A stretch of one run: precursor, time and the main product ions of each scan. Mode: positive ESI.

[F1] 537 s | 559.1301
559.130	999
357.067	102
223.063	83
225.058	73
301.061	62
299.061	57
224.065	53
300.060	52
287.005	49
355.069	48
285.009	47
356.068	47
373.102	42
227.037	32

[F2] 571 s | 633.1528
633.150	999
357.068	201
223.063	160
301.062	143
355.070	133
356.069	125
358.070	67
287.009	66
225.048	65
299.066	64
373.098	64
361.027	63
224.065	59
285.007	56
286.007	49
227.040	48
300.064	39
359.063	38
360.027	37
297.081	35
302.060	33
372.102	32
431.092	31
283.047	30
266.997	24
359.029	24
268.998	23
374.101	23
371.100	23

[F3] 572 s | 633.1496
633.150	999
357.070	250
223.063	141
355.067	140
287.008	136
285.010	134
225.061	101
299.064	96
301.058	89
224.066	79
167.053	63
356.069	58
361.022	58
300.064	55
359.035	50
360.025	50
373.100	44
227.041	36
281.054	34
302.052	33

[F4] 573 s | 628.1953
355.069	999
223.062	824
299.062	574
285.009	497
356.071	368
359.031	353
357.069	283
225.040	255
281.052	207
300.065	187
429.088	167
371.098	165
286.010	144
360.025	131
224.068	121
341.020	113
301.062	108
373.078	99
372.104	93
73.047	92
167.056	91
297.077	91
625.038	78
282.055	61
266.996	55
430.088	54
445.125	54
358.068	52

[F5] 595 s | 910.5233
305.980	999
910.522	550
306.983	199
303.983	67
908.525	63
605.551	61
184.076	52
284.002	43
104.108	32

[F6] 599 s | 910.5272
305.980	999
910.523	447
306.980	177
303.989	55
908.527	46
283.996	43
907.772	35
605.545	33
606.552	31

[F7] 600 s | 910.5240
305.981	999
910.525	487
306.981	167
303.987	76
307.983	55
908.523	51
605.553	50
606.557	39
283.999	34

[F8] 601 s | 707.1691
707.168	999
357.069	204
355.070	178
301.060	121
356.067	116
431.087	97
358.068	97
373.097	95
299.064	90
224.066	75
223.064	70
300.063	68
287.002	57
359.030	56
225.047	54
371.103	51
286.011	50
361.025	47
281.052	43
285.016	42
167.056	42
360.028	41
705.484	39
372.105	38
429.092	32
362.032	30
343.016	30
447.116	30
606.552	29
227.047	29
605.549	27
151.041	26
288.012	26

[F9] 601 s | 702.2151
355.070	999
299.062	588
359.029	460
356.068	370
223.063	367
371.103	346
429.088	281
285.009	261
225.043	186
360.031	177
300.063	177
357.068	151
372.105	129
361.025	123
149.045	110
286.010	108
281.048	105
603.532	100
301.058	92
297.083	91
373.092	91
430.093	90
167.055	87
605.544	79
445.123	74
224.066	73
341.020	71
73.048	65
431.088	59
604.539	56
698.952	51
91.058	43
298.083	37
266.998	36
358.066	36
287.004	35

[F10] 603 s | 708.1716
708.167	999
357.070	124
356.072	119
358.064	114
361.032	94
299.057	71

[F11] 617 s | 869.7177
869.720	999
867.701	184
601.518	136
575.507	121
613.477	97
573.492	96
810.599	92
576.513	76
602.524	69
184.072	61
589.480	46
592.506	45
574.491	44
811.594	42
614.468	36
339.292	36
866.640	35
146.980	31
751.535	28
615.486	28
263.238	27
685.628	26
603.537	24
752.529	24
95.088	22
591.500	22

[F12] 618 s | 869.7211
869.721	999
601.517	186
867.709	123
573.485	105
575.506	94
613.483	91
574.489	72
576.510	59
184.073	57
602.528	50
810.591	47
589.484	39
590.489	32
295.227	30
614.483	28
811.609	27
591.500	25
337.283	25
577.520	25
603.520	23
606.559	22
867.627	22
599.501	20
265.263	19

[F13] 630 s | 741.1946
299.061	999
359.029	484
167.055	394
239.094	297
300.062	244
415.039	220
149.044	211
360.030	193
281.053	168
225.043	155
355.072	154
344.977	133
361.027	124
301.058	123
221.084	98
285.009	92
282.051	89
240.098	87
429.092	83
341.010	78
308.294	74
416.039	67
226.047	63
417.029	61
73.047	57
431.081	53
599.507	47
605.550	45
283.041	41
147.068	41
357.071	41
430.091	41
346.982	40
601.509	31

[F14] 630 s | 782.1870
184.074	999
782.190	474
357.068	135
356.074	82
358.064	52
301.058	50
355.067	46
286.007	42
299.060	41
124.999	39
361.021	39
300.065	39
360.027	37
373.099	34
223.064	33
362.025	31
359.027	30

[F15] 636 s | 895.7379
895.737	999
893.718	145
601.517	64
613.488	55
577.520	47
593.510	46
339.288	43
295.225	43
814.534	40
599.499	39
265.249	35
815.043	33
603.526	31
575.506	30
574.492	29
594.524	29
615.489	27
337.272	23
578.523	22
810.610	21

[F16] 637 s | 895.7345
895.734	999
893.722	165
601.522	87
593.511	58
613.479	51
615.498	47
577.520	40
614.484	36
623.506	35
600.505	34
602.525	32
574.495	30
594.523	29
337.265	28
261.227	27
814.532	27
319.224	22
551.501	21

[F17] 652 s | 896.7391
896.740	999
893.726	152
894.733	123
613.479	89
337.273	64
601.528	62
639.495	55
295.232	54
614.488	53
577.509	49
319.224	47
599.495	45
261.222	43
615.500	40
623.505	39
321.239	37
573.491	34
578.524	33
265.252	31
613.520	31
601.476	27

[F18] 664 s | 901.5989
901.595	999
897.750	268
898.751	174
591.371	64
899.125	61
899.743	57
600.501	49
475.290	43
649.414	43
707.454	42
599.502	41
533.332	40
337.165	38

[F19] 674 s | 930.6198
930.619	999
928.134	42
707.463	41
475.287	40
823.555	39
591.357	39
287.187	38
869.719	38
707.435	36
599.518	35
649.420	33
928.632	32
765.500	27
87.047	26
229.147	26
533.332	26
577.514	26

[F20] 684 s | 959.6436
959.637	999
591.374	57
87.044	56
957.157	52
99.082	48
475.281	47
765.500	45
417.252	40
957.651	38
896.740	32
203.125	31
650.420	30
823.534	29
881.577	28
957.715	27

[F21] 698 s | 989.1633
989.162	999
919.741	105
920.732	67
986.170	47
765.503	42
921.750	42
533.330	37
823.527	34

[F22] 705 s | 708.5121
607.392	999
551.328	978
663.452	841
495.266	739
664.455	482
608.394	437
552.330	397
496.270	314
609.398	120
439.207	99
665.464	86
497.272	73
553.340	45
708.511	43
705.454	32
495.198	31

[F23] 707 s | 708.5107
607.391	999
495.266	899
551.328	884
663.454	848
664.459	494
552.333	472
608.395	442
496.270	279
439.204	133
665.457	128
553.336	82
609.397	73
497.273	49
440.205	37

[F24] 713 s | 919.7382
919.738	999
639.498	197
640.498	96
599.506	94
319.226	85
321.242	78
603.536	77
600.508	58
625.513	53
261.221	48
604.539	35
881.767	29
601.508	23
320.228	22
622.500	20
151.152	18
265.255	16
263.235	16
641.502	16
621.476	15
617.514	15
301.212	15

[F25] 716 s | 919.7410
919.739	999
319.225	176
639.496	175
599.507	117
640.505	91
603.531	69
320.227	52
600.500	51
601.509	46
321.240	41
135.117	36
261.220	35
247.247	31
625.536	29
621.496	26
637.483	26
882.750	26
641.505	25
604.524	24

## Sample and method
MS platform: maXis
Study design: Grain, plant, animal-feed and complex food samples from the Global FoodOmics project were profiled by untargeted LC-MS/MS. The design is a survey of many different foods with no intervention.
Run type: blank
Method: C18 RP-UHPLC, positive mode LC-MS/MS, Bruker maXis Impact
Study: GFOP - Food - Plate22 grain complex
Keywords: Global FoodOmics, GFOP, grain, complex, metabolome, microbiome
